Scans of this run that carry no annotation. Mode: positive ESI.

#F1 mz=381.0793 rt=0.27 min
381.0810 100
379.1348 7
116.0755 4
311.0611 2
338.0688 2
232.0247 2
177.0726 2
277.0878 2
126.9713 2
379.0549 2
263.0996 1
331.2276 1
181.0499 1
258.0105 1
345.9948 1
177.0081 1
247.0446 1
265.0346 1
316.0771 1
338.1540 1
379.0990 1
212.0941 1

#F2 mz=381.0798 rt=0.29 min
381.0783 100
379.1324 11
145.0330 5
379.1013 5
249.1135 3
281.0711 3
283.0633 3
243.9929 2
272.0462 2
202.0157 2
329.9983 2
275.0403 2
177.0567 2
292.0744 2
170.9953 2
217.0497 2
250.0305 2
254.0837 2
83.0643 2
116.0743 2
257.0146 2
95.0456 2

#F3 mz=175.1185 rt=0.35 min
175.1205 100
116.0722 12
113.0310 10
130.0513 9
106.9873 8
157.1089 8
130.9991 7
130.0985 7
152.9503 7
158.0938 6
87.0100 6
117.0325 6
159.0982 6

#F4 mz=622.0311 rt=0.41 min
622.0298 100
246.9233 17
411.9597 10
409.0745 8
177.0564 8
243.9413 8
287.9493 8
289.9385 7
290.9246 7
557.9839 6
269.9608 6
399.0312 6
475.9863 5
354.9518 5
249.8982 5
329.9545 5
415.0822 5
540.0007 5
206.9272 5
410.0773 5
464.9864 5
557.6963 5

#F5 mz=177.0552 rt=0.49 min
177.0579 100
145.0274 36
100.9324 14
168.0402 13
120.0046 13
105.0326 12
143.0111 12
150.0185 12
170.9712 12
129.0108 11
151.0119 11
149.0579 11
162.9057 10
158.0136 10
121.0285 9
172.1003 9
144.9945 8
116.9840 8
159.0119 8
147.0380 7
129.9770 7
157.9489 7

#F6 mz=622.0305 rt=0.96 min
622.0290 100
540.0026 11
573.0727 7
245.9381 7
246.9172 7
289.9478 7
415.9714 6
288.9379 5
477.9923 5
402.9075 5
373.9595 4
417.9658 4
309.9534 4
368.0083 4
248.9211 3
331.0059 3
498.8040 3
519.8993 3
292.8714 3
336.9529 3
393.9715 3
416.9573 3

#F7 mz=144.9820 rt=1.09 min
121.9653 100
144.9804 59
131.9619 46
143.0121 10
84.9643 9
122.9689 7
128.9513 7
133.9607 6
126.9575 6
122.0204 6
129.0139 5
121.9443 5

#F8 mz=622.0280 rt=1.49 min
622.0256 100
540.0056 31
247.9363 21
228.9128 21
252.9276 16
558.0204 16
267.9545 14
193.9782 13
170.9711 12
475.9915 12
230.8709 12
244.9249 11
291.9947 11
393.9805 11
210.9152 11
199.0288 10
539.9699 10
225.9928 10
349.9725 10
411.9781 10
149.9441 9
289.9648 9

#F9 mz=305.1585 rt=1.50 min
305.1604 100
81.0263 9
136.9550 9
157.8945 9
215.9645 8
207.0743 8
105.0356 7
259.9803 7
285.9781 7
174.9706 6
287.9750 6
102.9445 5
301.9286 5
240.8809 4
264.9681 3

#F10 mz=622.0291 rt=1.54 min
622.0291 100
540.0038 15
378.9696 12
177.0553 10
125.9904 10
247.9330 8
248.9286 8
560.0189 6
145.0287 6
289.9439 6
164.9494 6
350.9501 6
186.9630 6
220.9831 6
334.9111 6
247.9972 5
259.0823 5
351.9615 5
375.8766 5
245.9403 5
287.9404 5
367.0817 5

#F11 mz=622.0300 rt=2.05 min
622.0338 100
540.0098 25
317.0716 20
477.9958 15
545.4072 14
475.9945 10
301.0755 9
393.9727 8
150.9979 8
245.9289 8
290.0110 8
398.9736 8
619.8666 8
202.9566 7
353.9630 7
376.1812 7
378.0733 7
619.6861 7
267.9474 7
247.9303 7
271.0611 7
374.1060 6

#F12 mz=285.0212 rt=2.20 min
156.0108 100
285.0239 88
108.0437 17
157.0128 7
92.0486 7
105.0322 6
245.0094 4
260.0821 4

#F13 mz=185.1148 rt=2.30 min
185.1170 100
105.0342 22
133.0408 14
181.9836 12
159.9692 12
157.9940 12
177.0605 11
128.9712 11
102.0543 10
147.1311 10
148.9794 10
157.9746 10
168.0964 9
172.9700 9
128.9371 9
163.9430 9
173.0517 8
161.0094 8
174.0801 8
178.9906 8
140.9646 8
156.0127 8

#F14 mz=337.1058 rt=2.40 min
337.1034 100
177.1061 27
132.1042 12
171.0189 10
264.0301 9
313.0457 9
264.0747 9
301.0686 9
194.1134 8
274.1206 7
334.7685 7
262.9382 7
266.0710 7
335.0662 7
233.0895 7
189.0269 7
201.1474 7
268.8850 6
217.0671 6
297.0508 6
335.2906 6
279.0667 6

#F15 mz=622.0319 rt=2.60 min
622.0248 100
317.0667 54
540.0060 21
477.9895 18
287.9491 15
297.0406 15
245.9323 13
310.9288 13
302.0414 12
311.9476 11
392.0375 10
537.9357 10
333.9477 9
147.0635 9
290.9322 9
229.9202 9
392.7972 9
477.9333 9
179.1070 8
185.0977 8
325.0042 8
153.0158 8

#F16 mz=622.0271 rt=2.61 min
622.0271 100
317.0655 32
539.9984 19
318.0710 11
227.9461 9
603.0394 8
127.0316 7
111.0423 7
395.1412 7
455.9904 7
285.9383 6
217.0788 6
224.9714 6
319.0690 6
558.0428 6
227.9278 5
263.0171 5
409.0399 5
424.0802 5
243.9592 5
475.9925 5
256.0439 4

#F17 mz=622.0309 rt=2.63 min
622.0306 100
317.0658 81
318.0630 12
619.2559 12
245.9400 9
193.1155 9
227.1388 9
285.1252 8
540.0106 8
129.0567 8
139.0266 8
291.1220 8
353.9534 8
212.9174 8
267.9419 8
393.9476 7
149.0967 7
228.9724 7
383.9849 7
597.1199 7
358.0455 7
106.0715 7

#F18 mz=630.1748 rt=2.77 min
303.0897 100
630.1737 57
153.0165 47
304.0899 42
476.1143 42
449.1404 32
359.0393 29
177.0565 29
465.1444 27
377.0543 24
301.0675 24
503.0803 17
331.0995 15
179.0378 14
477.1105 14
341.0334 13
369.0992 12
85.0277 11
86.0294 11
483.1048 11
219.0210 11
465.1131 11

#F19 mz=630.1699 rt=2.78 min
303.0854 100
476.1193 47
630.1724 32
304.0897 20
331.0996 15
503.0838 12
395.0664 11
153.0156 11
195.0278 10
377.0503 10
359.0464 10
252.0436 9
477.1151 9
177.0554 9
341.0274 7
147.0661 7
301.0306 7
449.1393 7
419.0663 6
465.1481 6
328.0527 5
215.0021 5

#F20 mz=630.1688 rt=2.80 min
303.0870 100
301.0709 62
153.0172 57
630.1735 44
476.1148 41
359.0437 35
375.0385 23
345.0975 22
463.1255 21
609.1908 21
449.1442 19
377.0443 14
331.0950 14
503.0776 14
85.0257 13
344.0254 13
177.0586 12
357.0190 12
378.0638 12
286.0450 11
263.0542 11
339.0200 10

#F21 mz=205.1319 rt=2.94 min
205.1333 100
202.0629 11
196.1414 10
192.0842 10
176.9746 6
163.9740 6
178.9576 5

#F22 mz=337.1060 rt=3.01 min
337.1068 100
335.2213 12
323.1307 10
245.1337 9
299.3177 8
319.1405 8
185.1318 7
320.0958 7
119.0844 7
126.9710 7
197.0999 7
223.0175 7
246.0576 7
303.0500 7
230.9650 7
301.1341 7
183.0336 6
212.0183 6
277.0519 6
306.1555 6
331.1976 6
182.9801 6

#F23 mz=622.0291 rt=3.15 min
622.0302 100
317.0663 18
317.0981 12
477.9853 7
312.9214 6
457.0766 6
232.9944 6
267.9394 6
463.6775 6
245.0589 6
175.9766 5
201.1194 5
579.9781 5
480.2285 5
620.2849 5
448.0435 5
179.0683 4
443.1364 4
601.6725 4
227.9012 4
237.0548 4
262.9870 4

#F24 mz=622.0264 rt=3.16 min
622.0283 100
177.0533 12
317.1019 10
413.2397 7
317.0646 7
540.0038 7
479.1532 6
350.1093 5
221.0813 5
497.8352 5
405.0463 4
561.4584 4
385.1162 4
412.2123 4
560.1490 4
575.1490 4
583.2447 4
614.2418 4
180.9758 4
229.0514 4
331.9478 4
497.5571 4

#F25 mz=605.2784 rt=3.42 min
281.1769 100
443.2247 33
282.1803 17
603.1913 13
605.2863 10
379.2031 10
135.0471 9
81.0714 8
271.2150 8
323.1859 8
407.2142 8
99.0431 7
234.1098 7
436.1289 7
352.1936 7
361.1599 7
550.6257 7
203.1390 6
241.1361 6
310.1678 6
391.2403 6
145.0523 6

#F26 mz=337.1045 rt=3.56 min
337.1062 100
316.2941 8
335.1839 7
320.9529 7
310.6942 7
177.0548 7
223.1075 6
279.0784 6
256.0999 6
244.9935 6
319.1474 6
294.1258 6
262.0544 6
330.9598 5
309.1408 5
312.9893 5
313.2257 5
313.1053 5
148.0787 4
230.9728 4
258.1160 4
159.0297 4

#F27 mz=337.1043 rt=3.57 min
337.1053 100
331.1240 17
283.0590 7
334.9809 7
323.1426 6
207.0732 6
217.0982 6
320.1981 5
248.1013 5
216.9784 5
294.1024 4
296.1371 4
324.6549 4
207.0486 4
271.0981 4
329.2000 4
236.0802 4
270.9860 4

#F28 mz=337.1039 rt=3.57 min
337.1057 100
226.1367 10
247.1866 8
180.1113 8
264.2238 7
313.0589 7
314.1386 7
304.1324 7
315.6659 7
101.0605 7
181.0889 7
277.0027 7
315.1550 7
321.0880 7
310.1944 6
248.0902 6
309.0576 6
331.0885 6
285.2602 6
312.0848 6
179.0742 5
226.1211 5

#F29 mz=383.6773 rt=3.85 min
374.6670 100
240.7475 74
287.0871 64
301.0953 64
233.0553 62
331.7856 62
360.6620 62
199.9391 60
290.0460 60
370.1619 57
298.1326 53
308.6821 53
349.1173 51
155.0240 49
167.1183 49
176.9497 49
253.0602 47
130.0535 43
145.0266 43
265.1438 43
294.9188 40
358.0105 40

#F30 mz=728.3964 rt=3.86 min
728.4059 100
474.2323 29
377.1783 21
615.3123 20
339.1660 19
502.2273 18
157.0948 16
383.6817 15
224.1019 12
405.1661 11
378.1890 11
167.1236 10
475.2226 10
518.2615 10
725.2289 10
726.3749 10
261.1201 9
616.3014 9
555.0313 9
188.1063 9
283.1420 9
126.0570 8

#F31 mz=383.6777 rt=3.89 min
383.6794 100
374.6856 21
368.6718 20
354.6775 16
360.4458 13
369.1668 11
216.9835 10
296.8834 9
264.0511 9
238.1299 9
300.1247 9
155.0202 8
245.0294 8
178.0484 8
361.2126 7
283.0671 6
318.2450 6
328.0951 6
381.0935 6
342.8943 6
342.1184 5
275.2186 5

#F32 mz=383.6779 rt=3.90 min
383.6785 100
374.6735 18
368.6733 17
369.6726 6
304.1405 4
375.1711 4
178.0836 4
265.0508 4
370.6858 4
382.1029 4
346.0826 4
293.0557 4
298.0403 4
189.0640 4
224.9998 4
295.1186 4
219.0159 3
163.0251 3
313.1407 3
332.1244 3
379.9812 3
118.9186 3

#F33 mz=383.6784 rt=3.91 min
383.6740 100
374.6668 12
304.1334 9
221.0390 7
369.6633 7
368.6766 7
294.0682 6
136.0492 6
357.0993 6
273.1443 6
349.2158 6
375.1768 5
206.0880 5
117.0276 5
171.1181 5
276.0408 5
280.1479 5
289.1329 5
120.0674 4
352.6527 4
355.6771 4
362.7443 4

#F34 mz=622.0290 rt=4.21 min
622.0318 100
245.9327 11
321.0845 10
247.9330 10
557.9932 9
413.9780 9
396.4763 9
287.9352 8
417.0994 8
540.0151 7
611.1631 7
583.2201 6
158.9695 6
328.1490 6
81.0711 6
229.9185 6
246.9149 6
467.0689 6
508.6969 6
228.1380 6
285.9522 6
308.9226 6

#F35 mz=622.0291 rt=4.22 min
622.0315 100
289.9397 14
164.9583 12
228.9155 11
413.9782 9
598.1508 8
217.1942 8
245.9380 7
296.9442 7
557.9992 7
567.0312 7
285.9524 7
215.1151 6
165.1340 6
317.0703 6
419.0088 6
122.9930 6
254.9048 6
272.9924 6
351.9163 6
544.0760 6
248.9300 5

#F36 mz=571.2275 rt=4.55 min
571.2288 100
323.1724 36
117.0682 32
159.1141 22
177.1277 10
569.2948 9
407.1655 8
433.1638 8
147.0516 7
453.1120 7
99.0488 6
178.1299 6
187.0987 6
459.1312 6
469.5277 6
247.1331 6
324.1772 6
398.1011 6
419.1009 6
412.1673 5
568.6375 5
489.0143 5

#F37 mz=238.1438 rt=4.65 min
238.1476 100
178.1229 29
136.1133 17
179.1287 13
109.0642 11
99.9846 10
114.9177 9
233.0355 9
157.9315 7
155.9736 5
214.8938 5
201.1682 4

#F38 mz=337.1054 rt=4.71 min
337.1055 100
275.0020 14
81.0714 13
308.8927 12
151.0380 11
296.0137 11
305.9666 10
296.1396 10
199.9440 9
155.9736 9
261.0183 9
281.7487 9
182.0330 8
278.0626 8
319.0820 8
251.9258 8
294.1146 7
313.2140 7
271.8443 7
306.1345 7
290.8837 6
316.0907 6

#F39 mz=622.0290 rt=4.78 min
622.0276 100
539.9980 11
395.0923 9
249.1447 9
507.4784 8
379.2787 7
425.9337 7
333.9599 7
478.9837 7
559.0211 7
530.1122 6
230.9275 6
317.9784 6
562.9308 6
289.9425 6
252.9237 5
292.9416 5
330.0611 5
413.0029 5
620.0139 5
329.9580 5
378.9926 5

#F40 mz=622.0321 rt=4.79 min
622.0316 100
540.0006 26
398.9094 13
245.9350 12
394.9628 11
349.0290 9
415.9696 9
227.9276 8
228.9069 8
247.9289 8
239.9464 7
269.9340 7
269.9940 7
272.9304 7
400.1178 7
500.1055 7
522.1464 7
270.9280 7
339.1010 7
411.9744 6
413.9579 6
442.9009 6

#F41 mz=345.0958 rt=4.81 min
343.1204 100
345.1000 82
313.0737 74
284.0690 47
314.0754 27
330.0726 25
312.0605 24
286.0363 16
285.0710 16
329.0724 14
328.1032 13
195.0396 12
315.0758 11
149.0599 11
197.0371 11
148.0628 10
181.0125 10
199.0294 10
299.0921 9
153.0157 9
169.0369 8
136.0222 8

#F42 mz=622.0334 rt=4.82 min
622.0278 100
351.9767 15
343.0881 14
596.5691 13
289.9444 12
357.9730 12
558.3663 12
475.9914 11
185.9410 10
136.9335 9
151.0408 9
309.9741 9
328.9584 9
539.9695 9
582.8562 9
206.9780 8
315.1817 8
331.9602 8
540.0107 8
248.9160 8
393.9765 8
474.2367 8

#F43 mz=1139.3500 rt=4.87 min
395.1113 100
396.1170 18
767.2291 15
365.0626 10
768.2293 6

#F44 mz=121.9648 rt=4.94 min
121.9652 100
109.0286 11
98.9417 4

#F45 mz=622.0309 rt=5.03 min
622.0303 100
234.8086 30
331.9622 26
353.9646 19
351.9626 17
226.9790 16
477.9747 16
494.2895 14
206.9734 13
269.9435 13
366.8695 12
285.9526 11
292.9190 11
610.6503 10
168.9989 10
185.9469 10
567.9775 10
178.9993 9
239.9559 9
273.1166 9
337.1104 9
352.0014 9

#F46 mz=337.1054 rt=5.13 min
337.1028 100
335.1758 17
253.1059 12
194.0576 10
321.2331 9
183.0664 9
267.0017 9
291.9272 9
335.1449 9
227.0671 8
313.9936 8
160.0386 8
295.0013 8
145.1017 7
207.1229 7
148.0723 7
97.9903 7
272.8651 7
317.8954 6
254.8535 5
268.0269 5
292.9875 4

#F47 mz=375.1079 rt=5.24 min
375.1100 100
345.0602 89
327.0424 17
357.1031 17
343.0621 15
344.0602 14
373.1251 13
303.0423 13
317.0621 12
341.1057 12
360.0827 12
149.0542 12
328.0500 11
187.0967 10
257.0829 10
244.1008 10
148.1186 9
296.8145 9
151.0022 9
197.0134 9
361.0873 9
301.7696 8

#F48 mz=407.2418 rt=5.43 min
407.2411 100
405.3326 9
381.9953 9
404.6837 7
339.2227 7
405.2369 7
186.0981 6
278.0771 6
193.0970 4
364.1353 4
177.0514 4

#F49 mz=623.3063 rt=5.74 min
323.1477 100
324.1515 14
252.9451 4
392.9940 4
266.0759 4
135.0804 4

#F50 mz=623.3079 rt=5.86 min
323.1472 100
325.1523 11
415.9715 5
477.9880 5
468.9590 5
534.9884 5
235.0899 4
393.8329 4
513.1363 4
538.7095 4
324.1541 4
365.3991 4
457.9975 4
457.0195 4

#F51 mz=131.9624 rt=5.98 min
121.9655 100
131.9607 18
80.9488 9
120.9626 5
124.8497 4

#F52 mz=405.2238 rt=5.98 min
405.2243 100
375.0685 38
332.0519 19
347.0806 18
391.0956 13
199.0363 12
380.9286 12
357.0688 11
390.0860 10
136.9843 9
329.0528 9
320.0146 8
305.1191 8
339.7823 8
398.4425 8
117.0686 8
317.0320 8
372.0964 8
376.0742 8
389.0883 8
245.0772 7
273.0739 6

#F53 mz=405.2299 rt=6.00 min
347.0765 100
375.0723 64
357.0636 53
403.2691 41
333.0506 36
390.0975 34
301.0817 28
296.0650 26
286.0627 25
177.0441 23
202.0549 23
321.0524 23
215.0327 22
343.2824 22
403.0339 22
253.0662 21
306.1889 21
318.0324 21
332.0565 21
202.9352 20
281.0336 20
361.0869 19

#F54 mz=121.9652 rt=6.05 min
121.9653 100

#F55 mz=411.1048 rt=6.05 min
411.1100 100
139.9420 9
195.0965 9
199.0690 9
324.0438 8
162.0338 7
389.9015 7
359.9652 7
268.8265 7
349.0992 7
395.0850 6
409.2514 6
191.9500 6
346.8440 5
409.0814 5
200.0887 3

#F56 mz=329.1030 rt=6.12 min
329.1047 100
296.0676 71
268.0746 22
314.0814 19
297.0734 12
136.0109 7
240.0784 7
125.0586 6
132.0574 6
315.0826 6
151.0395 5
264.8594 5
135.0408 5
179.0027 5
297.1108 5
313.9792 5
115.0497 4
198.0210 4
286.1086 4
147.0451 4
238.0946 4
249.0587 4

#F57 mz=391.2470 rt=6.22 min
391.2508 100
389.1175 10
312.0806 8
389.1404 7
285.0724 7
189.0326 7
263.1069 7
272.8607 7
149.0606 6
205.0347 6
257.0397 6
350.9387 5
245.0502 5
332.0720 5
344.8905 5
313.0711 5
248.0506 4
260.2087 4
343.0432 4
273.0452 4
349.1645 3
331.0800 3

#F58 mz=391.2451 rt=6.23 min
391.2452 100
389.1250 19
288.0668 14
359.0722 14
258.0835 12
334.2210 12
200.9482 12
155.0095 10
193.9834 10
327.0460 10
331.0716 10
360.0637 10
238.0340 9
341.0603 9
344.0509 9
147.0388 9
341.1532 9
317.0722 8
257.8705 7
333.0829 7
353.1558 7
389.1595 6

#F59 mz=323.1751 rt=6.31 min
147.0568 100
321.2384 20
319.6531 18
107.0825 15
183.0605 15
233.9815 14
279.0761 14
299.0123 14
149.9533 13
265.2555 13
271.0668 13
119.0884 13
202.8935 13
288.0696 12
169.1220 12
183.9722 12
269.0419 12
281.1048 12
308.1073 12
285.0135 12
212.9037 11
81.0709 11

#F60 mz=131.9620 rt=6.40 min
121.9666 100
131.9593 44
80.9277 6

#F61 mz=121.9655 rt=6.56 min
121.9643 100
116.9626 11
97.0008 11
103.9482 7
93.9820 6
80.9305 5
109.0141 5

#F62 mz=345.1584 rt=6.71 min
345.1608 100
343.2216 14
281.9355 11
106.0342 10
220.0317 10
173.9859 10
145.0989 9
267.0595 9
343.1734 9
159.0733 8
183.0100 8
197.1325 8
163.1020 8
299.2028 7
169.0522 7
198.1473 7
185.0112 6
252.8925 6
177.1679 6
302.9423 5
280.0407 4
278.8935 4

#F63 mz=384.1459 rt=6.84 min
384.1492 100
258.0759 52
288.0826 23
269.0934 20
273.0596 19
286.0811 15
343.9836 15
382.1439 13
343.0992 12
123.0422 11
200.0045 11
244.0513 10
308.0122 10
360.2534 9
373.1295 9
144.9618 9
230.0785 9
289.0877 9
207.0257 8
215.0606 8
257.9602 8
327.1207 5

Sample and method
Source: Citrus sinensis
Acquired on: maXis 4G
Sample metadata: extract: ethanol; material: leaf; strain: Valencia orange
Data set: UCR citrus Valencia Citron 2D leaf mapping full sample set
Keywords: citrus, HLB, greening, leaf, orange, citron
